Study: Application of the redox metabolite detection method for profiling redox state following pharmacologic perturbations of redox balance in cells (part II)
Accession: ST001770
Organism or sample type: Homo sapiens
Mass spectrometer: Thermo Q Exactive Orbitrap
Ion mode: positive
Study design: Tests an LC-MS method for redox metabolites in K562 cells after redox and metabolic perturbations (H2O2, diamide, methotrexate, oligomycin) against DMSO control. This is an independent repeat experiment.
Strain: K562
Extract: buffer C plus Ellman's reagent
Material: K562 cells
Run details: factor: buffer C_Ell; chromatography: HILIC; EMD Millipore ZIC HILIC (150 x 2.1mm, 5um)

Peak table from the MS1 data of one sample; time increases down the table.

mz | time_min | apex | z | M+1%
551.967 | 11.45 | 9.4e4 | - | -
291.082 | 11.45 | 7.9e4 | - | -
172.169 | 11.45 | 6.8e4 | - | -
277.031 | 11.45 | 6.6e4 | - | -
131.162 | 11.45 | 6.3e4 | - | -
90.091 | 11.45 | 5.9e4 | - | -
450.018 | 11.45 | 5.9e4 | - | -
299.084 | 11.45 | 5.6e4 | - | -
174.128 | 11.45 | 5.2e4 | - | -
474.378 | 11.45 | 5.1e4 | - | -
282.221 | 11.45 | 5.0e4 | - | -
177.113 | 11.45 | 4.6e4 | - | -
136.931 | 11.45 | 4.5e4 | - | -
304.161 | 11.49 | 3.3e5 | - | -
768.078 | 11.49 | 1.3e5 | - | -
181.008 | 11.49 | 1.2e5 | - | -
252.992 | 11.49 | 1.2e5 | - | -
464.128 | 11.49 | 1.1e5 | - | -
426.007 | 11.49 | 8.7e4 | - | -
336.139 | 11.49 | 8.4e4 | - | -
276.155 | 11.49 | 8.0e4 | - | -
147.113 | 11.49 | 5.5e4 | - | -
430.861 | 11.49 | 4.6e4 | - | -
211.169 | 11.49 | 4.5e4 | - | -
263.087 | 11.52 | 1.4e5 | - | -
265.055 | 11.52 | 8.1e4 | - | -
645.130 | 11.56 | 2.9e5 | 1 | 25
323.069 | 11.56 | 1.8e5 | - | -
618.323 | 11.56 | 1.2e5 | - | -
667.113 | 11.56 | 6.3e4 | - | -
706.511 | 11.56 | 5.4e4 | - | -
300.891 | 11.56 | 5.3e4 | - | -
158.081 | 11.56 | 5.0e4 | - | -
339.263 | 11.59 | 9.8e5 | - | -
383.399 | 11.59 | 2.1e5 | - | -
705.938 | 11.59 | 1.1e5 | - | -
431.384 | 11.59 | 9.5e4 | - | -
448.363 | 11.59 | 8.7e4 | - | -
372.951 | 11.59 | 7.3e4 | - | -
382.865 | 11.59 | 7.2e4 | - | -
253.102 | 11.59 | 7.0e4 | - | -
240.924 | 11.59 | 6.9e4 | - | -
262.139 | 11.59 | 6.8e4 | - | -
374.062 | 11.59 | 6.1e4 | - | -
238.180 | 11.59 | 5.7e4 | - | -
193.133 | 11.59 | 5.4e4 | - | -
198.128 | 11.59 | 5.4e4 | - | -
452.843 | 11.59 | 5.0e4 | - | -
219.195 | 11.59 | 5.0e4 | - | -
112.050 | 11.59 | 4.5e4 | - | -
262.906 | 11.63 | 2.6e5 | - | -
192.050 | 11.63 | 1.9e5 | - | -
340.080 | 11.63 | 1.4e5 | - | -
206.055 | 11.63 | 1.2e5 | - | -
275.934 | 11.63 | 7.2e4 | - | -
380.857 | 11.63 | 6.5e4 | - | -
409.183 | 11.63 | 5.2e4 | - | -
142.948 | 11.67 | 6.1e5 | - | -
706.082 | 11.67 | 1.5e5 | - | -
290.098 | 11.67 | 6.6e4 | - | -
79.021 | 11.67 | 4.9e4 | - | -
193.143 | 11.67 | 4.8e4 | - | -
617.947 | 11.70 | 2.9e5 | - | -
467.996 | 11.70 | 2.3e5 | - | -
201.984 | 11.70 | 1.6e5 | - | -
164.930 | 11.70 | 1.3e5 | - | -
618.448 | 11.70 | 7.6e4 | - | -
128.953 | 11.70 | 6.0e4 | - | -
489.963 | 11.70 | 5.7e4 | - | -
400.147 | 11.70 | 5.6e4 | - | -
72.081 | 11.70 | 5.3e4 | - | -
489.979 | 11.70 | 4.8e4 | - | -
205.154 | 11.74 | 8.1e5 | 1 | 11
129.138 | 11.74 | 2.0e5 | - | -
190.971 | 11.74 | 1.1e5 | - | -
421.335 | 11.74 | 8.8e4 | - | -
173.103 | 11.74 | 7.2e4 | - | -
212.105 | 11.74 | 6.9e4 | - | -
282.221 | 11.74 | 5.2e4 | - | -
354.866 | 11.74 | 5.0e4 | - | -
217.950 | 11.74 | 4.9e4 | - | -
538.163 | 11.74 | 4.9e4 | - | -
261.120 | 11.74 | 4.8e4 | - | -
219.195 | 11.74 | 4.7e4 | - | -
234.077 | 11.78 | 3.1e5 | - | -
238.037 | 11.78 | 2.0e5 | - | -
168.989 | 11.78 | 1.8e5 | - | -
454.096 | 11.78 | 1.6e5 | - | -
212.953 | 11.78 | 1.2e5 | - | -
309.165 | 11.78 | 1.2e5 | - | -
150.979 | 11.78 | 1.0e5 | - | -
203.006 | 11.78 | 8.0e4 | - | -
164.128 | 11.78 | 6.2e4 | - | -
651.106 | 11.78 | 4.9e4 | - | -
635.140 | 11.81 | 9.0e5 | 1 | 26
158.165 | 11.81 | 3.0e5 | - | -
657.123 | 11.81 | 2.2e5 | 1 | 22
619.165 | 11.81 | 1.6e5 | - | -
749.081 | 11.81 | 9.2e4 | - | -
669.078 | 11.81 | 8.2e4 | - | -
705.795 | 11.81 | 6.5e4 | - | -
484.116 | 11.81 | 5.8e4 | - | -
112.112 | 11.81 | 5.2e4 | - | -
265.179 | 11.81 | 5.0e4 | - | -
290.268 | 11.81 | 4.9e4 | - | -
444.031 | 11.85 | 1.0e6 | 1 | 11
590.089 | 11.85 | 6.2e5 | 1 | 20
147.113 | 11.85 | 2.6e5 | - | -
612.070 | 11.85 | 1.8e5 | - | -
466.013 | 11.85 | 1.5e5 | - | -
298.187 | 11.85 | 1.0e5 | - | -
634.053 | 11.85 | 8.7e4 | - | -
259.092 | 11.85 | 8.5e4 | - | -
169.122 | 11.85 | 5.2e4 | - | -
141.091 | 11.85 | 4.8e4 | - | -
159.149 | 11.85 | 4.4e4 | - | -
277.102 | 11.89 | 3.3e5 | - | -
618.073 | 11.89 | 1.9e5 | - | -
618.198 | 11.89 | 1.5e5 | - | -
130.086 | 11.89 | 1.4e5 | - | -
212.105 | 11.89 | 1.1e5 | - | -
129.102 | 11.89 | 7.5e4 | - | -
308.090 | 11.89 | 5.5e4 | - | -
125.036 | 11.89 | 4.9e4 | - | -
310.310 | 11.89 | 4.7e4 | - | -
177.091 | 11.89 | 4.6e4 | - | -
284.196 | 11.92 | 7.2e5 | - | -
262.050 | 11.92 | 2.6e5 | - | -
322.076 | 11.92 | 2.2e5 | - | -
340.267 | 11.92 | 2.1e5 | - | -
617.822 | 11.92 | 1.9e5 | - | -
706.224 | 11.92 | 1.4e5 | - | -
428.275 | 11.92 | 1.2e5 | - | -
257.153 | 11.92 | 1.2e5 | - | -
308.081 | 11.92 | 1.0e5 | - | -
642.880 | 11.92 | 9.6e4 | - | -
474.378 | 11.92 | 5.1e4 | - | -
185.070 | 11.92 | 5.0e4 | - | -
684.201 | 11.92 | 4.9e4 | - | -
160.043 | 11.92 | 4.8e4 | - | -
124.039 | 11.92 | 4.6e4 | - | -
399.250 | 11.92 | 4.4e4 | - | -
434.334 | 11.92 | 4.4e4 | - | -
626.902 | 11.96 | 1.2e5 | - | -
702.897 | 11.96 | 7.5e4 | - | -
253.102 | 11.96 | 7.2e4 | - | -
544.903 | 11.96 | 6.1e4 | - | -
285.183 | 11.96 | 5.9e4 | - | -
384.402 | 11.96 | 5.7e4 | - | -
788.613 | 11.96 | 4.5e4 | - | -
263.087 | 11.99 | 9.6e5 | 1 | 8
547.971 | 11.99 | 6.9e5 | 1 | 28
245.076 | 11.99 | 3.8e5 | 1 | 13
563.948 | 11.99 | 3.7e5 | 1 | 14
604.921 | 11.99 | 3.2e5 | 1 | 25
524.955 | 11.99 | 2.8e5 | - | -
522.921 | 11.99 | 1.8e5 | - | -
620.899 | 11.99 | 1.6e5 | - | -
540.933 | 11.99 | 1.2e5 | - | -
706.368 | 11.99 | 1.1e5 | - | -
285.199 | 11.99 | 1.1e5 | - | -
97.027 | 11.99 | 9.2e4 | - | -
528.923 | 11.99 | 8.0e4 | - | -
172.097 | 11.99 | 5.4e4 | - | -
167.106 | 11.99 | 4.9e4 | - | -
782.979 | 11.99 | 4.7e4 | - | -
526.953 | 11.99 | 4.6e4 | - | -
239.138 | 12.03 | 9.4e5 | - | -
249.071 | 12.03 | 4.7e5 | - | -
194.084 | 12.03 | 4.2e5 | - | -
523.971 | 12.03 | 4.0e5 | 1 | 22
968.942 | 12.03 | 2.9e5 | 1 | 26
214.099 | 12.03 | 1.8e5 | - | -
990.919 | 12.03 | 1.8e5 | - | -
288.084 | 12.03 | 1.4e5 | - | -
499.002 | 12.03 | 1.3e5 | - | -
244.190 | 12.03 | 1.1e5 | - | -
213.094 | 12.03 | 9.9e4 | - | -
184.065 | 12.03 | 8.9e4 | - | -
985.969 | 12.03 | 8.3e4 | - | -
289.139 | 12.03 | 8.1e4 | - | -
225.196 | 12.03 | 5.0e4 | - | -
663.452 | 12.03 | 4.6e4 | - | -
244.118 | 12.03 | 4.4e4 | - | -
259.021 | 12.07 | 9.2e5 | 1 | 8
528.941 | 12.07 | 4.1e5 | 1 | 11
277.031 | 12.07 | 2.8e5 | - | -
322.089 | 12.07 | 2.4e5 | - | -
405.009 | 12.07 | 1.8e5 | - | -
212.085 | 12.07 | 1.5e5 | - | -
204.086 | 12.07 | 1.3e5 | - | -
648.889 | 12.07 | 8.7e4 | - | -
184.065 | 12.07 | 7.9e4 | - | -
215.094 | 12.07 | 7.5e4 | - | -
140.995 | 12.07 | 7.0e4 | - | -
190.034 | 12.07 | 6.9e4 | - | -
170.057 | 12.07 | 6.5e4 | - | -
426.990 | 12.07 | 6.5e4 | - | -
740.847 | 12.07 | 6.5e4 | - | -
270.073 | 12.07 | 6.1e4 | - | -
213.015 | 12.07 | 5.2e4 | - | -
123.117 | 12.07 | 5.1e4 | - | -
158.081 | 12.07 | 4.7e4 | - | -
310.008 | 12.10 | 8.9e5 | - | -
292.982 | 12.10 | 5.5e5 | - | -
621.939 | 12.10 | 3.4e5 | 1 | 24
338.039 | 12.10 | 3.1e5 | - | -
142.938 | 12.10 | 2.8e5 | - | -
417.969 | 12.10 | 2.7e5 | - | -
176.994 | 12.10 | 2.6e5 | - | -
314.963 | 12.10 | 1.9e5 | - | -
299.013 | 12.10 | 1.9e5 | - | -
228.195 | 12.10 | 1.8e5 | - | -
212.043 | 12.10 | 1.7e5 | - | -
422.035 | 12.10 | 1.7e5 | - | -
637.915 | 12.10 | 1.4e5 | - | -
212.087 | 12.10 | 1.4e5 | - | -
530.033 | 12.10 | 1.3e5 | - | -
199.169 | 12.10 | 1.3e5 | - | -
97.029 | 12.10 | 1.3e5 | - | -
723.929 | 12.10 | 9.5e4 | - | -
109.028 | 12.10 | 7.5e4 | - | -
325.042 | 12.10 | 5.7e4 | - | -
746.847 | 12.10 | 5.7e4 | - | -
208.045 | 12.10 | 5.6e4 | - | -
719.914 | 12.10 | 5.3e4 | - | -
174.128 | 12.10 | 5.3e4 | - | -
365.206 | 12.10 | 5.1e4 | - | -
260.001 | 12.10 | 4.7e4 | - | -
193.143 | 12.10 | 4.6e4 | - | -
310.310 | 12.10 | 4.6e4 | - | -
141.018 | 12.10 | 4.3e4 | - | -
243.026 | 12.14 | 4.3e5 | - | -
193.034 | 12.14 | 3.7e5 | - | -
225.015 | 12.14 | 2.6e5 | - | -
127.039 | 12.14 | 1.7e5 | - | -
137.983 | 12.14 | 1.5e5 | - | -
264.071 | 12.14 | 1.1e5 | - | -
207.005 | 12.14 | 9.4e4 | - | -
218.974 | 12.14 | 8.5e4 | - | -
251.185 | 12.14 | 7.8e4 | - | -
257.932 | 12.14 | 6.8e4 | - | -
439.952 | 12.14 | 5.7e4 | - | -
225.071 | 12.14 | 5.7e4 | - | -
384.077 | 12.14 | 5.7e4 | - | -
193.133 | 12.14 | 4.7e4 | - | -
295.058 | 12.14 | 4.4e4 | - | -
341.002 | 12.18 | 1.0e6 | - | -
238.092 | 12.18 | 3.5e5 | 1 | 14
139.002 | 12.18 | 2.6e5 | - | -
175.023 | 12.18 | 2.5e5 | - | -
147.029 | 12.18 | 2.1e5 | - | -
129.018 | 12.18 | 1.6e5 | - | -
262.887 | 12.18 | 1.5e5 | - | -
386.061 | 12.18 | 1.5e5 | - | -
824.969 | 12.18 | 1.2e5 | - | -
152.056 | 12.18 | 1.1e5 | - | -
846.948 | 12.18 | 9.8e4 | - | -
364.202 | 12.18 | 7.0e4 | - | -
706.082 | 12.18 | 6.5e4 | - | -
383.217 | 12.18 | 5.8e4 | - | -
240.905 | 12.18 | 5.4e4 | - | -
362.984 | 12.21 | 7.9e5 | 1 | 8
482.934 | 12.21 | 1.1e5 | - | -
320.060 | 12.21 | 7.4e4 | - | -
698.970 | 12.21 | 7.2e4 | - | -
166.107 | 12.21 | 5.7e4 | - | -
164.920 | 12.21 | 4.6e4 | - | -
256.030 | 12.25 | 1.7e5 | - | -
297.056 | 12.25 | 1.2e5 | - | -
342.006 | 12.25 | 8.3e4 | - | -
230.990 | 12.25 | 6.8e4 | - | -
340.062 | 12.25 | 6.5e4 | - | -
416.985 | 12.25 | 5.9e4 | - | -
148.080 | 12.25 | 4.3e4 | - | -
828.590 | 12.29 | 1.3e5 | - | -
112.050 | 12.29 | 9.3e4 | - | -
625.920 | 12.29 | 7.7e4 | - | -
697.986 | 12.29 | 6.8e4 | - | -
274.040 | 12.29 | 4.4e4 | - | -
141.091 | 12.29 | 4.3e4 | - | -
621.443 | 12.32 | 4.7e5 | - | -
621.192 | 12.32 | 3.7e5 | - | -
621.819 | 12.32 | 1.3e5 | - | -
845.965 | 12.32 | 6.8e4 | - | -
155.106 | 12.32 | 5.8e4 | - | -
967.957 | 12.32 | 5.7e4 | - | -
152.128 | 12.32 | 5.1e4 | - | -
867.947 | 12.32 | 4.4e4 | - | -
505.973 | 12.36 | 5.9e5 | - | -
505.960 | 12.36 | 5.7e5 | - | -
710.363 | 12.36 | 4.4e5 | - | -
628.065 | 12.36 | 2.1e5 | - | -
603.938 | 12.36 | 1.2e5 | - | -
191.164 | 12.36 | 1.2e5 | - | -
546.987 | 12.36 | 9.5e4 | - | -
823.986 | 12.36 | 8.8e4 | - | -
619.913 | 12.36 | 7.3e4 | - | -
966.973 | 12.36 | 6.6e4 | - | -
650.047 | 12.36 | 6.4e4 | - | -
522.987 | 12.36 | 6.0e4 | - | -
74.060 | 12.36 | 5.7e4 | - | -
144.138 | 12.36 | 5.3e4 | - | -
113.107 | 12.36 | 4.7e4 | - | -
139.112 | 12.36 | 4.6e4 | - | -
104.107 | 12.36 | 4.4e4 | - | -
521.938 | 12.39 | 1.9e5 | - | -
404.025 | 12.39 | 1.1e5 | - | -
710.649 | 12.39 | 1.0e5 | - | -
143.039 | 12.39 | 6.6e4 | - | -
191.139 | 12.43 | 1.7e5 | - | -
562.964 | 12.43 | 5.5e4 | - | -
369.249 | 12.47 | 8.0e5 | 1 | 23
710.220 | 12.47 | 6.3e5 | - | -
709.647 | 12.47 | 2.7e5 | - | -
306.092 | 12.47 | 2.6e5 | - | -
616.080 | 12.47 | 2.2e5 | - | -
527.956 | 12.47 | 1.5e5 | - | -
828.757 | 12.47 | 1.1e5 | - | -
638.062 | 12.47 | 7.3e4 | - | -
328.074 | 12.47 | 7.1e4 | - | -
543.919 | 12.47 | 6.9e4 | - | -
212.105 | 12.47 | 6.4e4 | - | -
221.149 | 12.47 | 5.4e4 | - | -
576.409 | 12.47 | 4.6e4 | - | -
131.053 | 12.47 | 4.5e4 | - | -
709.933 | 12.50 | 8.8e5 | - | -
710.077 | 12.50 | 8.5e5 | - | -
709.790 | 12.50 | 6.4e5 | - | -
621.568 | 12.50 | 3.6e5 | - | -
344.184 | 12.50 | 3.5e5 | 1 | 15
827.921 | 12.50 | 3.4e5 | 2 | 83
621.693 | 12.50 | 3.2e5 | - | -
155.079 | 12.50 | 3.1e5 | - | -
70.065 | 12.50 | 2.5e5 | - | -
710.506 | 12.50 | 2.2e5 | - | -
185.128 | 12.50 | 2.1e5 | - | -
157.170 | 12.50 | 1.3e5 | - | -
621.067 | 12.50 | 1.3e5 | - | -
353.002 | 12.50 | 1.1e5 | - | -
179.128 | 12.50 | 1.1e5 | - | -
617.063 | 12.50 | 1.0e5 | - | -
495.075 | 12.50 | 9.3e4 | - | -
358.252 | 12.50 | 7.1e4 | - | -
639.047 | 12.50 | 6.1e4 | - | -
145.049 | 12.50 | 4.8e4 | - | -
621.318 | 12.54 | 5.4e5 | - | -
177.061 | 12.54 | 1.2e5 | - | -
275.037 | 12.54 | 8.2e4 | - | -
371.013 | 12.54 | 7.9e4 | - | -
357.249 | 12.58 | 4.0e5 | - | -
392.995 | 12.58 | 4.9e4 | - | -
538.162 | 12.58 | 4.4e4 | - | -
236.998 | 12.61 | 1.9e5 | - | -
827.754 | 12.61 | 1.4e5 | - | -
270.148 | 12.61 | 8.2e4 | - | -
993.504 | 12.61 | 5.4e4 | - | -
424.101 | 12.65 | 4.8e5 | 1 | 15
400.147 | 12.65 | 5.0e4 | - | -
446.083 | 12.68 | 8.6e4 | - | -
235.080 | 12.68 | 6.9e4 | - | -
189.134 | 12.72 | 4.0e5 | - | -
828.088 | 12.72 | 3.7e5 | 2 | 53
206.055 | 12.72 | 2.7e5 | - | -
384.966 | 12.72 | 1.6e5 | - | -
529.985 | 12.72 | 7.0e4 | - | -
220.925 | 12.72 | 6.2e4 | - | -
455.883 | 12.72 | 5.8e4 | - | -
291.639 | 12.72 | 5.7e4 | - | -
383.217 | 12.72 | 5.0e4 | - | -
149.117 | 12.72 | 4.7e4 | - | -
440.267 | 12.72 | 4.5e4 | - | -
144.102 | 12.76 | 5.6e5 | 1 | 8
142.948 | 12.76 | 5.3e5 | - | -
320.000 | 12.76 | 3.3e5 | 1 | 13
464.940 | 12.76 | 2.3e5 | - | -
278.974 | 12.76 | 1.9e5 | - | -
376.951 | 12.76 | 1.6e5 | - | -
296.984 | 12.76 | 1.4e5 | - | -
436.941 | 12.76 | 8.8e4 | - | -
458.921 | 12.76 | 8.3e4 | - | -
398.933 | 12.76 | 8.1e4 | - | -
454.952 | 12.76 | 5.8e4 | - | -
638.972 | 12.76 | 5.4e4 | - | -
335.924 | 12.76 | 5.4e4 | - | -
353.935 | 12.76 | 5.2e4 | - | -
413.078 | 12.76 | 5.0e4 | - | -
160.076 | 12.79 | 4.5e5 | 1 | 15
828.255 | 12.79 | 3.7e5 | - | -
442.958 | 12.79 | 2.2e5 | - | -
499.950 | 12.79 | 1.8e5 | - | -
933.831 | 12.79 | 1.7e5 | - | -
477.968 | 12.79 | 1.7e5 | 1 | 19
363.923 | 12.79 | 1.6e5 | - | -
181.990 | 12.79 | 1.4e5 | - | -
112.112 | 12.79 | 1.1e5 | - | -
284.991 | 12.79 | 9.3e4 | - | -
483.973 | 12.79 | 8.9e4 | - | -
259.938 | 12.79 | 7.9e4 | - | -
176.961 | 12.79 | 7.8e4 | - | -
